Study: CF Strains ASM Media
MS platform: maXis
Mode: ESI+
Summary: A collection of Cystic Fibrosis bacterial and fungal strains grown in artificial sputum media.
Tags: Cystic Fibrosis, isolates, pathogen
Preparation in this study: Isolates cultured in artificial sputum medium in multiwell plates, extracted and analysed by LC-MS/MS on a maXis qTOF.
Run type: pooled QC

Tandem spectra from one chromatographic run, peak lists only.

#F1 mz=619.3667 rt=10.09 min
<mz>109.103 157.120 164.959 190.901 235.125 246.922 247.222 264.262 268.313 269.918 280.260 327.341 338.342 351.956 376.378 380.930 451.994 456.002 476.986 477.990 508.545 520.017 540.002 558.012 595.423 616.575 617.572 619.365</mz>
<intensity>24 25 22 18 24 21 18 22 25 24 19 25 20 20 20 18 20 18 19 39 26 20 38 37 18 18 31 100</intensity>

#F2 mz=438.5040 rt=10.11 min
<mz>82.066 95.087 137.133 140.999 184.072 196.002 212.232 214.252 227.183 243.294 270.323 322.351 348.251 348.277 350.205 375.187 394.240 409.147 423.358 434.941 435.285 438.504</mz>
<intensity>12 9 6 9 10 6 8 7 7 9 8 6 8 6 8 10 6 4 6 4 5 100</intensity>

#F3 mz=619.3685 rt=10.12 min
<mz>87.042 181.160 236.211 288.928 291.950 301.130 306.999 351.963 393.956 401.185 414.978 426.402 455.985 459.020 477.989 520.598 540.011 540.083 540.256 541.003 558.017 571.613 572.682 585.391 614.816 616.590 617.351 619.370</mz>
<intensity>30 36 36 25 39 40 26 32 37 40 26 34 29 36 26 27 87 38 46 25 45 25 32 30 28 51 29 100</intensity>

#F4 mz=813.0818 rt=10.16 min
<mz>115.076 117.089 117.102 118.101 175.132 176.138 184.073 186.126 207.240 210.129 215.140 233.173 234.181 243.151 244.164 249.076 264.191 270.709 273.186 285.119 292.211 302.213 302.709 389.257 390.279 809.605 810.598 813.083</mz>
<intensity>11 13 10 11 47 12 100 30 10 10 10 16 10 9 23 10 11 12 20 12 9 11 9 12 12 17 59 9</intensity>

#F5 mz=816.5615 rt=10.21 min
<mz>115.071 117.090 157.103 159.139 177.143 184.073 186.078 198.876 207.998 215.170 233.173 245.164 251.189 251.252 273.180 302.211 302.712 303.200 313.198 401.221 425.323 504.349 561.379 674.605 813.589 815.019 815.051 816.553</mz>
<intensity>10 16 13 11 9 100 10 11 9 9 28 9 9 12 21 11 12 11 9 9 9 10 9 12 15 10 12 21</intensity>

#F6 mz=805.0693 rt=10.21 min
<mz>110.066 116.079 157.116 158.986 175.133 184.073 185.079 186.127 193.143 204.155 215.145 233.174 244.166 245.164 264.175 273.187 300.868 301.193 313.201 331.223 332.229 387.226 503.358 561.370 661.615 719.513 749.334 802.682</mz>
<intensity>16 14 19 14 50 100 17 14 13 12 26 32 16 13 14 21 12 14 15 13 18 13 17 13 21 13 13 16</intensity>

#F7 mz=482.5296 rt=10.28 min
<mz>124.940 143.043 151.152 198.223 216.215 226.257 228.233 229.243 230.249 240.267 254.284 255.237 256.263 256.299 258.277 275.297 282.317 284.291 284.334 285.180 286.314 287.309 298.985 442.305 464.525 465.517 480.549 482.530</mz>
<intensity>10 10 11 10 12 15 12 12 14 12 27 11 11 10 22 17 26 10 9 11 11 15 10 9 12 19 100 81</intensity>

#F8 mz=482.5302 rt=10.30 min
<mz>128.144 184.890 200.198 226.085 228.263 229.264 240.274 254.288 255.237 256.267 257.271 261.137 270.320 271.321 283.265 296.334 311.298 337.237 380.415 397.423 404.057 441.336 444.306 454.254 461.374 479.524 480.546 482.533</mz>
<intensity>9 9 8 8 10 11 9 9 8 21 8 8 9 8 12 9 8 11 10 8 9 8 10 8 9 10 100 62</intensity>

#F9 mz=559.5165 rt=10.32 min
<mz>87.040 138.983 183.056 210.117 220.114 254.247 256.270 282.273 296.139 305.155 306.967 310.301 355.245 361.087 362.259 389.133 418.703 443.322 444.314 515.317 522.545 529.420 533.315 544.500 556.589 557.437 557.496 559.522</mz>
<intensity>21 24 23 29 19 24 22 18 16 18 24 16 18 25 18 17 32 17 19 35 16 18 16 25 17 21 29 100</intensity>

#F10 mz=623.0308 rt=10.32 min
<mz>87.040 91.034 109.094 137.019 144.076 247.203 269.934 282.283 284.287 287.945 310.311 337.343 369.281 371.959 393.963 477.985 497.311 520.587 538.585 540.004 558.016 577.377 608.542 619.618 620.370 620.622 621.374 621.410</mz>
<intensity>40 39 38 40 52 43 43 46 41 49 46 43 38 35 45 62 38 45 33 99 70 33 37 41 100 35 35 54</intensity>

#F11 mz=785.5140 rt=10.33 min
<mz>85.005 117.090 124.086 145.088 184.073 184.105 185.074 188.137 200.125 201.824 203.131 215.164 224.169 229.167 258.161 261.176 264.171 287.682 425.409 493.391 555.066 562.429 661.508 689.660 782.552 782.592 783.566 785.508</mz>
<intensity>7 8 7 7 100 7 7 9 15 9 8 6 6 9 11 8 9 6 9 6 6 8 6 7 9 8 7 9</intensity>

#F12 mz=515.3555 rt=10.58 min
<mz>90.977 135.004 197.211 256.258 257.287 258.270 281.099 283.259 287.153 300.234 300.813 307.793 312.301 336.252 336.799 372.827 411.277 426.795 427.293 454.529 469.313 471.259 511.557 512.493 512.566 513.344 513.576 515.356</mz>
<intensity>14 13 11 14 18 19 12 11 10 13 12 10 11 12 11 10 9 14 13 11 13 10 10 11 10 10 9 100</intensity>

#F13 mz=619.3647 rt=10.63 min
<mz>162.049 165.163 221.141 225.102 252.270 256.172 260.167 261.153 264.270 288.837 291.217 337.197 363.304 378.374 420.944 452.413 514.880 537.786 539.987 549.405 559.517 560.988 562.613 580.946 616.582 617.520 617.587 619.365</mz>
<intensity>15 22 19 17 24 16 16 15 18 15 17 17 15 16 19 20 16 15 15 16 37 17 16 19 18 24 16 100</intensity>

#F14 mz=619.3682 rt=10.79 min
<mz>90.975 132.103 135.000 169.108 216.928 235.036 256.264 264.264 310.302 338.343 370.209 373.237 393.967 415.970 420.226 455.975 477.987 494.036 554.153 559.518 560.520 573.368 594.395 596.937 610.254 614.968 616.579 619.364</mz>
<intensity>8 13 11 11 8 12 11 10 9 9 9 9 9 9 11 9 19 9 9 14 12 14 9 9 10 9 14 100</intensity>

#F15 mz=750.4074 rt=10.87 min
<mz>87.044 109.103 135.000 184.074 185.077 198.859 203.134 228.999 258.810 291.197 339.299 392.115 465.002 473.234 492.558 519.311 551.518 605.552 633.648 689.616 707.503 709.383 710.382 710.499 711.377 712.386 747.484 747.583</mz>
<intensity>8 8 8 16 28 8 9 8 8 8 8 8 10 8 11 7 8 17 8 9 9 100 37 8 27 9 10 8</intensity>

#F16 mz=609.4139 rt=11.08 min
<mz>87.039 90.975 116.082 117.089 157.122 200.116 226.883 242.296 255.187 268.300 274.997 281.970 282.290 285.289 294.967 299.305 338.344 352.803 385.156 410.274 429.779 442.126 480.505 533.343 535.268 551.042 565.555 588.406</mz>
<intensity>84 86 68 88 78 93 78 87 70 72 75 77 100 90 68 77 84 77 75 91 72 68 67 67 86 77 74 86</intensity>

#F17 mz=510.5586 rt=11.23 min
<mz>84.078 116.103 125.131 130.877 151.111 228.232 254.283 256.260 256.964 257.268 274.278 283.263 284.264 284.286 284.321 285.851 286.315 327.352 336.802 337.817 340.358 464.523 491.261 491.441 492.549 508.579 508.701 510.562</mz>
<intensity>9 8 10 11 8 9 23 11 9 19 8 8 11 9 8 8 8 8 8 8 8 12 8 8 10 100 8 47</intensity>

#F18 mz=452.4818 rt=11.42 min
<mz>88.080 90.975 95.083 116.109 126.140 134.020 152.094 158.160 184.887 198.214 200.197 228.238 228.265 254.282 256.260 264.982 268.303 284.297 299.314 316.789 325.358 356.155 359.121 386.322 387.182 387.280 450.207 452.478</mz>
<intensity>14 13 10 15 12 12 12 13 13 11 34 20 9 9 11 10 8 10 9 10 10 10 7 8 11 12 10 100</intensity>

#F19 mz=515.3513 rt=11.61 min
<mz>162.051 184.987 196.868 201.974 202.019 256.263 257.266 265.258 269.030 274.811 283.266 284.257 288.198 311.181 327.765 335.792 336.809 344.979 364.790 365.193 389.148 430.289 467.314 469.316 512.555 513.410 513.514 515.352</mz>
<intensity>12 13 11 9 12 37 18 12 10 8 15 9 13 8 11 8 8 9 10 12 9 8 8 23 10 8 8 100</intensity>

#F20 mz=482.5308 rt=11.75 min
<mz>88.084 89.080 95.091 110.100 176.076 181.163 184.893 198.226 226.253 228.232 243.114 254.283 254.318 254.987 255.290 256.264 282.324 284.293 330.131 340.681 349.336 464.524 464.822 465.525 478.559 480.516 480.545 482.529</mz>
<intensity>13 15 13 13 11 14 12 12 35 22 11 22 11 14 18 21 12 21 13 13 14 14 12 14 11 88 75 100</intensity>

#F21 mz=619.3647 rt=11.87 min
<mz>121.060 140.063 177.055 208.892 226.952 253.108 266.172 286.302 298.982 323.272 353.875 371.236 373.333 373.964 380.248 383.137 413.982 446.937 490.310 511.584 515.321 540.004 558.006 559.017 559.515 607.406 617.461 619.370</mz>
<intensity>10 9 10 9 8 10 12 10 9 9 9 13 13 9 11 10 8 11 11 10 10 12 11 10 22 10 8 100</intensity>

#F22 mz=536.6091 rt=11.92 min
<mz>162.051 175.035 251.031 254.285 256.261 263.242 265.271 268.297 272.970 281.292 282.279 284.289 299.307 340.952 341.037 361.794 368.952 410.362 412.717 453.686 453.786 469.961 487.260 489.826 492.550 495.340 534.555 536.604</mz>
<intensity>14 16 14 30 13 13 14 15 16 25 46 16 21 12 17 16 17 13 15 16 15 13 14 16 15 14 33 100</intensity>

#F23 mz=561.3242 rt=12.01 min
<mz>133.085 176.060 176.987 189.829 203.061 254.980 258.113 259.114 283.153 297.208 307.302 310.303 326.134 399.233 415.238 457.293 514.399 515.278 515.322 516.064 518.315 558.581 559.333 559.377 559.450 559.514 559.606 561.321</mz>
<intensity>9 15 10 9 13 9 10 8 8 11 9 10 11 9 9 9 12 8 33 12 12 8 17 82 9 45 7 100</intensity>

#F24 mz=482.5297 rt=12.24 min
<mz>126.131 158.961 200.967 218.912 226.252 229.134 230.237 242.290 243.262 254.290 255.288 258.286 259.126 261.072 282.320 283.330 286.311 295.168 296.327 410.467 419.314 419.969 464.516 465.529 474.804 480.369 480.550 482.529</mz>
<intensity>10 9 20 12 12 9 12 8 12 39 17 9 10 11 15 10 12 16 12 10 15 12 34 12 8 8 100 83</intensity>

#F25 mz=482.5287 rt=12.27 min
<mz>90.977 125.080 142.941 168.032 176.062 189.007 226.249 228.228 254.284 255.285 256.270 256.296 258.274 271.317 282.333 283.319 286.174 291.291 310.340 317.975 432.176 447.058 463.459 464.515 465.519 480.499 480.551 482.530</mz>
<intensity>12 9 11 11 8 9 11 13 35 9 8 8 10 9 9 9 8 9 9 9 9 10 13 8 10 9 53 100</intensity>

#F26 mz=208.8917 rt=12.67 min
<mz>83.061 109.036 120.924 124.028 124.090 148.090 150.066 150.137 151.070 163.032 190.097 190.132 206.094</mz>
<intensity>11 8 10 6 9 14 100 14 10 9 12 12 9</intensity>

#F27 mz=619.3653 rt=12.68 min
<mz>135.000 205.060 216.931 218.936 241.091 250.915 254.825 256.264 256.882 284.298 289.980 303.145 306.202 311.308 343.225 465.821 477.997 495.000 550.655 573.387 574.377 579.309 605.775 616.589 617.424 617.589 617.683 619.364</mz>
<intensity>23 15 15 12 20 13 14 20 13 14 23 20 18 18 16 15 15 14 19 14 27 15 15 39 15 15 13 100</intensity>

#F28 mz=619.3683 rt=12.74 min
<mz>134.995 158.963 252.157 270.199 274.934 290.037 333.328 375.029 414.978 441.140 445.249 477.989 505.117 516.149 527.834 541.041 558.040 559.520 559.562 573.350 574.372 604.651 615.580 615.664 616.594 617.425 617.584 619.364</mz>
<intensity>21 13 10 12 11 14 15 10 12 8 8 12 10 11 11 10 11 12 8 12 9 10 11 12 15 11 14 100</intensity>

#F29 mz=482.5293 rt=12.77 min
<mz>89.057 100.114 132.984 150.974 164.821 176.070 184.212 184.890 191.112 226.257 228.235 248.928 254.287 255.231 256.299 258.279 270.313 282.322 285.808 286.303 320.942 448.257 464.515 465.548 475.446 480.443 480.548 482.527</mz>
<intensity>11 10 8 9 8 7 10 9 7 10 7 7 14 7 10 8 7 9 8 9 9 11 13 8 11 7 77 100</intensity>

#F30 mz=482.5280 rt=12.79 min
<mz>115.039 164.923 175.801 184.979 212.237 213.017 214.243 226.259 228.262 254.284 256.264 256.299 258.280 261.139 286.305 295.267 307.158 308.843 340.394 345.171 357.079 450.493 464.518 464.962 465.522 480.548 480.652 482.530</mz>
<intensity>10 12 8 8 12 9 12 10 10 25 10 9 16 12 20 8 11 13 9 14 8 11 14 14 14 75 10 100</intensity>
